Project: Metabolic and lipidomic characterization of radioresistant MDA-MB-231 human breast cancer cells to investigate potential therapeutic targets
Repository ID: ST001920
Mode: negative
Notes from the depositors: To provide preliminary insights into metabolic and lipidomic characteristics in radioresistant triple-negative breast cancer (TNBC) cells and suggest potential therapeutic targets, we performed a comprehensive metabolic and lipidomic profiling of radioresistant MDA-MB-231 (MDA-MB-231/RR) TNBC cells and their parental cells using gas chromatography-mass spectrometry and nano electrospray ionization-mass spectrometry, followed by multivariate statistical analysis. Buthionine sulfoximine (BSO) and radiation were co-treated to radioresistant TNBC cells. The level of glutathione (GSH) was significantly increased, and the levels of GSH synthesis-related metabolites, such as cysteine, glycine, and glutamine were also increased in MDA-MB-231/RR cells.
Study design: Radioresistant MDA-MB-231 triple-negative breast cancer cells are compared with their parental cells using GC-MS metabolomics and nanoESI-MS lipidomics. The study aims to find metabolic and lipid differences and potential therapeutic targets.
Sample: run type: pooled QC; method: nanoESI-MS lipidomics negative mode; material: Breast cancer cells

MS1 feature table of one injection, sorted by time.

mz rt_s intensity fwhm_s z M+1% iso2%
614.6 53 2.9e3 5 - - -
774.6 53 2.6e3 2 - - -
597.0 53 2.6e3 3 - - -
844.7 53 2.3e3 1 - - -
761.1 53 4.5e3 1 1 69 -
557.2 53 4.0e3 7 - - -
888.6 53 3.5e3 6 - - -
577.7 53 3.4e3 3 - - -
1068.3 53 2.8e3 3 - - -
576.8 53 2.5e3 2 - - -
812.3 53 2.3e3 12 - - -
835.6 53 4.6e3 7 - - -
567.1 53 4.4e3 3 - - -
1068.4 53 2.9e3 9 1 59 -
1042.6 53 2.7e3 13 1 59 -
599.4 53 2.5e3 6 - - -
639.5 53 2.2e3 6 - - -
886.6 53 5.9e3 4 - - -
748.5 53 5.1e3 2 - - -
580.1 53 4.4e3 8 - - -
510.1 53 2.6e3 5 - - -
1070.4 53 2.6e3 4 - - -
746.5 53 2.5e3 6 - - -
846.5 53 2.2e3 3 1 73 -
633.9 53 2.2e3 2 - - -
538.9 53 5.0e3 1 - - -
863.4 53 3.8e3 1 1 68 -
591.0 53 3.1e3 10 - - -
1039.6 53 2.4e3 9 - - -
637.1 53 2.3e3 8 - - -
842.6 53 2.2e3 6 - - -
637.0 53 2.2e3 4 - - -
833.3 53 2.7e3 4 - - -
764.5 53 2.4e3 2 - - -
638.2 53 2.2e3 6 - - -
775.6 54 3.4e3 6 - - -
605.8 54 2.3e3 4 - - -
583.7 54 5.4e3 1 - - -
808.6 54 5.1e3 15 - - -
806.7 54 3.8e3 6 - - -
834.2 54 2.9e3 3 - - -
749.6 54 2.7e3 6 - - -
599.7 54 2.5e3 1 - - -
911.5 54 2.4e3 6 - - -
1014.4 54 2.3e3 8 - - -
610.9 54 5.4e3 6 - - -
557.1 54 4.2e3 6 - - -
590.1 54 4.1e3 8 - - -
836.5 54 3.9e3 4 - - -
512.2 54 2.5e3 8 - - -
625.0 54 2.3e3 9 - - -
865.4 54 2.2e3 7 - - -
594.9 54 4.9e3 2 - - -
606.4 54 3.9e3 10 - - -
580.2 54 3.8e3 7 - - -
861.3 54 2.5e3 1 - - -
1040.5 54 3.2e3 7 - - -
630.4 54 3.1e3 10 - - -
804.4 54 2.5e3 5 - - -
833.8 54 3.2e3 6 - - -
569.0 54 3.0e3 4 - - -
619.1 54 2.5e3 7 - - -
721.5 54 2.5e3 4 - - -
790.3 54 4.4e3 14 1 57 -
595.8 54 4.2e3 2 - - -
819.4 54 3.7e3 8 - - -
552.1 54 3.6e3 10 - - -
606.0 54 3.0e3 10 - - -
636.0 54 3.0e3 14 - - -
722.6 54 3.0e3 4 - - -
792.4 54 2.9e3 6 - - -
508.1 54 2.5e3 8 - - -
558.3 54 3.7e3 4 - - -
510.2 54 3.1e3 6 - - -
776.5 54 3.1e3 7 - - -
593.0 54 3.0e3 4 - - -
812.4 54 2.4e3 11 - - -
511.0 55 4.4e3 5 - - -
835.5 55 4.2e3 2 - - -
607.7 55 3.5e3 1 - - -
633.1 55 3.3e3 4 - - -
844.4 55 2.7e3 10 - - -
628.2 55 2.2e3 10 - - -
568.0 55 5.5e3 4 - - -
567.1 55 4.4e3 16 - - -
633.8 55 2.7e3 6 - - -
533.3 55 2.4e3 7 - - -
818.4 55 5.7e3 7 - - -
596.1 55 5.3e3 4 - - -
538.8 55 5.0e3 5 - - -
784.8 55 4.3e3 3 - - -
719.6 55 4.1e3 6 - - -
834.4 55 3.4e3 13 - - -
783.7 55 3.4e3 3 - - -
551.1 55 3.1e3 3 - - -
622.4 55 2.6e3 18 - - -
642.2 55 2.5e3 5 - - -
507.1 55 2.4e3 7 - - -
539.1 55 5.7e3 6 - - -
551.7 55 2.7e3 5 - - -
789.6 55 4.6e3 1 - - -
810.3 55 3.1e3 12 - - -
533.5 55 2.8e3 20 - - -
627.1 55 2.6e3 5 - - -
883.5 55 2.4e3 6 - - -
862.6 55 2.3e3 6 - - -
863.6 55 5.4e3 3 1 59 -
805.7 55 3.4e3 20 - - -
810.1 55 2.7e3 3 - - -
776.6 55 2.7e3 5 - - -
817.5 55 2.5e3 5 - - -
1038.8 55 2.3e3 1 - - -
1070.7 55 2.2e3 3 - - -
596.4 55 4.3e3 1 - - -
597.2 55 3.6e3 16 - - -
750.6 55 2.6e3 6 - - -
821.5 55 2.5e3 11 - - -
1038.4 55 2.5e3 11 - - -
887.6 56 5.8e3 2 1 55 -
511.1 56 4.3e3 6 - - -
806.5 56 3.4e3 5 - - -
746.5 56 2.9e3 7 - - -
789.3 56 5.8e3 11 - - -
593.6 56 5.3e3 3 - - -
607.9 56 4.3e3 3 - - -
836.5 56 3.8e3 4 1 62 -
540.2 56 3.6e3 3 - - -
749.5 56 2.7e3 6 - - -
807.6 56 5.9e3 13 - - -
594.9 56 4.3e3 1 - - -
508.7 56 4.2e3 3 - - -
589.0 56 3.8e3 9 - - -
1040.5 56 3.2e3 13 1 92 -
1066.3 56 3.1e3 3 - - -
639.9 56 2.9e3 10 - - -
762.4 56 2.9e3 3 - - -
625.8 56 2.8e3 6 - - -
886.6 56 4.5e3 3 - - -
716.7 56 2.4e3 5 - - -
624.2 56 2.4e3 7 - - -
595.2 56 5.5e3 4 - - -
888.6 56 3.7e3 6 1 49 -
511.4 56 3.5e3 2 - - -
861.4 56 2.7e3 2 - - -
820.4 56 2.4e3 4 - - -
773.5 56 3.2e3 2 - - -
1066.5 56 3.2e3 16 - - -
599.8 56 3.1e3 7 - - -
596.8 56 2.9e3 2 - - -
764.2 56 2.6e3 3 - - -
716.5 56 2.4e3 6 - - -
507.1 56 2.3e3 3 - - -
1092.1 56 2.2e3 3 - - -
1060.7 56 2.2e3 12 - - -
634.2 56 2.7e3 14 - - -
576.9 56 2.3e3 3 - - -
1012.9 56 2.2e3 1 - - -
806.9 57 4.5e3 6 - - -
618.1 57 3.4e3 9 - - -
556.5 57 3.1e3 1 - - -
864.6 57 2.7e3 6 - - -
609.2 57 5.0e3 1 - - -
578.4 57 4.5e3 2 - - -
559.9 57 4.2e3 11 - - -
556.9 57 4.1e3 12 - - -
722.6 57 3.3e3 3 - - -
598.4 57 2.9e3 9 - - -
887.2 57 2.8e3 2 - - -
732.4 57 2.4e3 3 - - -
818.0 57 2.2e3 2 - - -
533.0 57 2.8e3 13 - - -
640.3 57 3.3e3 3 - - -
597.4 57 2.8e3 1 - - -
567.5 57 3.7e3 3 - - -
784.4 57 3.7e3 15 - - -
640.1 57 3.0e3 7 - - -
540.2 57 2.9e3 4 - - -
634.9 57 2.5e3 11 - - -
640.7 57 2.3e3 2 - - -
595.2 57 5.2e3 2 - - -
613.1 57 4.2e3 5 - - -
581.9 57 4.0e3 3 - - -
630.8 57 3.0e3 4 - - -
774.4 57 2.8e3 5 - - -
642.1 57 2.6e3 5 - - -
599.0 57 2.5e3 6 - - -
805.0 57 2.4e3 10 - - -
509.0 57 5.7e3 5 - - -
818.5 57 5.4e3 3 1 67 -
632.2 57 3.2e3 3 - - -
764.4 57 2.7e3 9 - - -
762.2 57 3.5e3 10 1 49 -
588.6 57 2.7e3 2 - - -
1039.2 57 2.5e3 1 - - -
618.0 58 3.3e3 9 - - -
774.5 58 3.0e3 7 - - -
624.1 58 2.8e3 6 - - -
831.9 58 2.8e3 15 - - -
556.2 58 2.3e3 5 - - -
576.8 58 2.3e3 6 - - -
